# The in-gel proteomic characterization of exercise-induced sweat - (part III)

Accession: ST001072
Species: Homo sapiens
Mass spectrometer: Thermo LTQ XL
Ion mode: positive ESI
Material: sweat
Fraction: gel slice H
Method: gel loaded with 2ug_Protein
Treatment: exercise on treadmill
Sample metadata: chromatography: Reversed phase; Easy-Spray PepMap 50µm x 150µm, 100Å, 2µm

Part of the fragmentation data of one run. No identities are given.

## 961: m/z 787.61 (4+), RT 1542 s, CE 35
[[298.13, 59],[438.17, 58],[509.45, 51],[513.38, 462],[514.48, 65],[659.49, 47],[694.56, 43],[755.60, 56],[769.15, 144],[770.24, 114],[772.93, 62],[778.27, 77],[868.49, 76],[869.26, 51],[873.33, 71],[874.58, 999],[879.17, 347],[897.84, 57],[898.48, 84],[927.24, 247],[945.20, 40],[951.00, 64],[973.53, 41],[974.67, 267],[1046.38, 43],[1054.79, 303],[1055.68, 69],[1105.02, 56],[1133.87, 42],[1204.91, 86],[1311.20, 68]]

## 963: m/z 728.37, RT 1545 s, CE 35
[[556.35, 999]]

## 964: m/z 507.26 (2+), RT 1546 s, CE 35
[[241.12, 142],[258.15, 256],[286.08, 179],[441.15, 62],[443.33, 423],[498.40, 56],[554.25, 103],[556.41, 166],[571.33, 80],[728.49, 999],[729.50, 55]]

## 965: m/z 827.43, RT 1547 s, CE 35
[[556.37, 999]]

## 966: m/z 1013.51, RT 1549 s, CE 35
[[443.35, 54],[556.39, 999],[978.62, 85],[995.78, 105],[996.68, 115]]

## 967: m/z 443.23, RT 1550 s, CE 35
[[158.05, 41],[175.11, 172],[212.09, 170],[232.09, 145],[251.06, 113],[255.20, 56],[268.22, 64],[269.14, 186],[286.20, 127],[296.23, 93],[311.37, 46],[312.27, 104],[327.30, 63],[329.26, 205],[346.26, 50],[347.31, 49],[365.23, 182],[366.28, 203],[383.31, 128],[390.29, 47],[391.23, 51],[392.17, 54],[407.33, 622],[408.31, 222],[409.30, 260],[412.66, 43],[413.86, 57],[424.61, 159],[425.38, 676],[426.32, 999],[433.99, 51],[434.79, 41]]

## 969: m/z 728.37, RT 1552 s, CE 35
[[556.43, 999]]

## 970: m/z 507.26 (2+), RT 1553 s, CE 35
[[241.16, 135],[258.19, 229],[286.06, 180],[441.16, 58],[443.30, 403],[498.54, 75],[554.22, 97],[556.42, 165],[571.37, 75],[728.49, 999]]

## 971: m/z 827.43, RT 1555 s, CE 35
[[556.34, 999],[809.48, 41],[810.47, 47]]

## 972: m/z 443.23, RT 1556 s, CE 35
[[175.10, 178],[212.04, 172],[232.23, 133],[251.14, 126],[255.21, 62],[268.17, 68],[269.17, 226],[286.16, 143],[296.18, 91],[311.67, 55],[312.33, 93],[327.20, 55],[329.14, 214],[346.33, 53],[347.30, 44],[365.27, 188],[366.24, 211],[383.24, 112],[391.25, 48],[392.31, 56],[407.28, 592],[408.30, 181],[409.37, 227],[414.09, 48],[424.31, 65],[425.31, 693],[426.30, 999],[428.56, 45],[434.16, 79],[435.02, 64]]

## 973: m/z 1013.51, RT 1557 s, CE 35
[[443.32, 54],[539.51, 45],[556.43, 999],[978.67, 86],[995.52, 86],[996.65, 142]]

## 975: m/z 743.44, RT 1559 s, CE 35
[[254.03, 46],[255.15, 233],[272.15, 127],[320.20, 177],[337.09, 141],[368.32, 50],[385.28, 55],[436.14, 172],[454.28, 126],[472.34, 77],[571.49, 41],[664.54, 57],[681.52, 76],[699.50, 528],[707.50, 47],[708.50, 42],[713.58, 90],[725.54, 999],[726.53, 117]]

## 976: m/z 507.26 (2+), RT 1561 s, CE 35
[[241.22, 144],[258.14, 249],[286.06, 177],[441.11, 76],[443.36, 426],[498.54, 84],[554.30, 86],[556.49, 162],[571.30, 95],[728.51, 999],[729.51, 51]]

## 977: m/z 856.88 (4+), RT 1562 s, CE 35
[[513.38, 105],[783.28, 55],[787.79, 999],[805.48, 67],[874.65, 162],[879.16, 80],[898.14, 119],[927.28, 199],[951.09, 95],[971.88, 43],[974.58, 72],[1050.02, 129],[1055.11, 49]]

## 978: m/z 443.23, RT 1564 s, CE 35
[[175.12, 177],[212.07, 151],[232.19, 135],[251.15, 126],[255.05, 76],[268.17, 71],[269.15, 186],[286.14, 133],[296.13, 91],[312.29, 116],[327.27, 61],[329.20, 215],[347.28, 50],[365.23, 192],[366.27, 182],[383.33, 134],[390.34, 50],[391.33, 42],[392.23, 53],[407.27, 554],[408.29, 214],[409.33, 211],[413.02, 51],[414.07, 70],[424.26, 97],[425.31, 714],[426.30, 999],[433.53, 68],[434.32, 47],[435.04, 67]]

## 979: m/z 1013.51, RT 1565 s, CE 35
[[443.30, 52],[538.35, 48],[539.45, 58],[555.85, 40],[556.49, 999],[978.55, 93],[979.58, 51],[995.88, 107],[996.62, 147]]

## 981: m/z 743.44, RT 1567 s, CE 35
[[254.11, 44],[255.17, 245],[272.16, 149],[320.19, 179],[337.12, 137],[368.43, 40],[385.33, 59],[436.15, 181],[454.28, 116],[472.38, 78],[571.49, 55],[664.59, 57],[681.54, 71],[699.54, 498],[707.50, 49],[708.49, 42],[713.54, 83],[725.53, 999],[726.48, 136]]

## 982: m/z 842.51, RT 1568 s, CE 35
[[254.21, 61],[255.21, 130],[264.96, 48],[272.13, 174],[282.25, 47],[306.15, 48],[320.17, 52],[353.13, 76],[368.32, 53],[385.40, 85],[422.26, 60],[436.20, 419],[440.23, 45],[454.28, 194],[472.31, 131],[482.40, 70],[507.40, 58],[508.30, 71],[513.48, 43],[525.37, 41],[535.28, 274],[553.38, 219],[571.41, 141],[654.62, 45],[672.55, 67],[780.54, 101],[798.57, 707],[800.65, 51],[806.62, 55],[807.67, 74],[812.67, 140],[823.99, 142],[824.66, 999],[825.64, 170]]

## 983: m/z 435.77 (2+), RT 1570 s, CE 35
[[417.19, 52],[418.21, 41],[426.71, 238],[427.44, 41],[472.47, 59],[672.50, 169],[673.63, 45],[743.59, 999],[744.66, 220]]

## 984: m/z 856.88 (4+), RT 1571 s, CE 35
[[513.42, 94],[783.32, 64],[787.22, 108],[787.88, 999],[805.40, 65],[874.56, 172],[879.18, 65],[898.29, 109],[927.23, 239],[950.94, 155],[974.54, 91],[1050.02, 157],[1054.83, 46]]

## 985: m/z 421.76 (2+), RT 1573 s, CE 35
[[403.07, 44],[412.87, 999],[472.32, 112],[672.61, 95]]

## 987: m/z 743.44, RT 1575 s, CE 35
[[254.31, 57],[255.18, 217],[272.13, 140],[320.16, 180],[337.10, 147],[341.25, 44],[355.19, 46],[385.34, 55],[436.23, 151],[454.24, 125],[472.28, 80],[571.52, 52],[664.55, 63],[681.51, 70],[699.50, 500],[707.55, 51],[708.56, 46],[713.47, 102],[725.50, 999],[726.56, 143]]

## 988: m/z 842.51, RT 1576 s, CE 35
[[254.21, 69],[255.12, 143],[272.32, 126],[282.13, 54],[306.11, 46],[320.27, 46],[323.22, 42],[353.12, 76],[368.34, 43],[385.38, 68],[422.32, 59],[436.15, 440],[454.25, 160],[472.40, 111],[482.33, 61],[507.29, 53],[508.32, 64],[513.50, 43],[535.31, 268],[553.47, 191],[571.49, 114],[654.65, 48],[672.56, 76],[780.67, 85],[798.53, 694],[800.51, 49],[806.67, 42],[807.57, 56],[812.62, 144],[823.94, 73],[824.63, 999],[825.62, 160]]

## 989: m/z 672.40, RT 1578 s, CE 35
[[212.25, 49],[255.09, 383],[270.25, 62],[272.16, 128],[368.29, 45],[383.14, 46],[385.36, 55],[472.43, 63],[556.39, 376],[557.44, 97],[593.44, 66],[610.50, 50],[619.55, 43],[628.54, 999],[637.51, 70],[642.49, 66],[653.83, 88],[654.53, 323],[655.60, 153]]

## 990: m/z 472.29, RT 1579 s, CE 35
[[140.04, 66],[158.05, 83],[175.12, 169],[212.12, 114],[255.05, 999],[272.21, 375],[280.19, 57],[442.30, 172],[453.77, 46],[454.42, 172],[455.34, 74]]

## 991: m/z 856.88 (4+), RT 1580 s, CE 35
[[513.43, 88],[783.30, 56],[787.80, 999],[805.45, 56],[839.41, 44],[874.47, 139],[879.37, 61],[897.74, 46],[898.44, 68],[926.89, 76],[927.56, 119],[950.94, 158],[974.51, 87],[1050.09, 115],[1055.22, 40]]

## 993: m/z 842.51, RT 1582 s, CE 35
[[254.21, 65],[255.24, 126],[265.17, 49],[272.15, 164],[282.10, 54],[320.40, 43],[323.21, 46],[353.13, 102],[365.15, 42],[368.18, 76],[385.37, 66],[410.33, 44],[422.31, 61],[436.20, 491],[440.27, 42],[454.24, 222],[472.41, 162],[482.16, 70],[507.38, 48],[508.39, 61],[513.36, 51],[535.28, 285],[553.37, 245],[571.49, 142],[672.64, 65],[772.31, 43],[780.55, 82],[798.01, 65],[798.69, 686],[800.60, 56],[806.59, 69],[807.59, 65],[812.78, 160],[823.91, 147],[824.67, 999],[825.61, 169]]

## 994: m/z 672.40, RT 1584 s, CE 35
[[212.15, 47],[254.64, 82],[255.25, 315],[270.10, 66],[272.17, 120],[368.35, 49],[383.13, 43],[385.23, 58],[454.39, 43],[472.40, 71],[556.45, 408],[557.49, 114],[593.42, 66],[610.45, 48],[611.49, 40],[628.52, 999],[637.54, 78],[642.61, 67],[653.96, 107],[654.60, 311],[655.54, 148]]

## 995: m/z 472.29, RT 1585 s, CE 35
[[140.04, 77],[158.06, 79],[175.15, 167],[212.13, 134],[254.43, 129],[255.27, 999],[272.20, 422],[280.27, 56],[436.34, 45],[442.34, 175],[453.64, 41],[454.37, 171],[455.44, 86]]

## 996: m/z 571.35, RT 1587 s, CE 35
[[175.07, 84],[212.12, 145],[255.11, 892],[271.46, 47],[272.31, 229],[351.30, 57],[354.31, 133],[368.27, 163],[385.27, 113],[454.37, 75],[472.41, 65],[525.45, 44],[535.37, 109],[536.42, 43],[537.40, 49],[541.41, 221],[552.80, 216],[553.47, 999],[554.45, 305],[562.04, 88]]

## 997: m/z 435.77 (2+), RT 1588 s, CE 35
[[417.10, 47],[426.12, 59],[426.99, 190],[472.32, 53],[672.53, 182],[743.56, 999],[744.57, 196]]

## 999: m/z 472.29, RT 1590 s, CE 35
[[140.14, 73],[158.04, 88],[175.17, 194],[212.10, 141],[254.48, 169],[255.19, 999],[272.17, 403],[280.26, 67],[436.31, 49],[442.37, 199],[453.80, 48],[454.42, 170],[455.46, 81]]

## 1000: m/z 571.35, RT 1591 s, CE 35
[[175.07, 70],[212.03, 156],[254.08, 57],[255.15, 867],[272.22, 275],[351.36, 51],[354.42, 90],[368.37, 187],[385.28, 117],[454.33, 94],[472.36, 63],[525.28, 42],[535.48, 84],[536.36, 61],[537.48, 50],[541.42, 225],[543.51, 51],[552.84, 248],[553.52, 999],[554.49, 331],[561.86, 58]]

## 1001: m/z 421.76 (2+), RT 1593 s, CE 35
[[327.84, 49],[403.13, 40],[404.15, 48],[412.78, 999],[472.41, 116],[571.42, 42],[672.57, 103]]

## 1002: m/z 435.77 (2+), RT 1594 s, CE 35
[[417.23, 49],[418.16, 40],[425.83, 41],[426.76, 241],[427.50, 48],[472.31, 50],[672.49, 181],[743.56, 999],[744.61, 247]]

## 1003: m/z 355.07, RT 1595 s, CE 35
[[267.02, 999],[284.89, 169],[337.14, 58],[339.11, 42]]

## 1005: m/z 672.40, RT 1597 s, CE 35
[[212.12, 47],[255.15, 390],[270.10, 53],[272.17, 116],[383.13, 58],[385.34, 53],[454.43, 44],[472.45, 48],[556.48, 408],[557.58, 94],[593.53, 48],[610.54, 44],[628.51, 999],[637.55, 75],[642.44, 81],[653.84, 93],[654.53, 310],[655.54, 158]]

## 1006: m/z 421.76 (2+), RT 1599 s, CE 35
[[327.92, 51],[403.16, 49],[412.81, 999],[472.42, 113],[672.54, 98]]

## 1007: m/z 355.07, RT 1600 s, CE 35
[[267.05, 999],[284.89, 180],[337.14, 48]]

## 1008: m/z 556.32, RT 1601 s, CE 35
[[175.19, 102],[271.21, 49],[312.29, 159],[325.24, 51],[328.47, 215],[329.26, 612],[346.36, 63],[365.31, 69],[366.26, 83],[382.17, 106],[383.28, 133],[399.17, 145],[400.32, 106],[409.25, 59],[425.29, 84],[426.30, 88],[442.16, 96],[443.34, 167],[478.46, 63],[479.40, 125],[496.34, 356],[504.38, 85],[510.20, 52],[511.11, 47],[513.35, 94],[520.31, 119],[521.43, 245],[522.45, 318],[526.72, 90],[534.24, 74],[537.88, 557],[538.64, 999],[539.45, 694],[540.26, 62],[546.63, 348],[547.58, 143]]
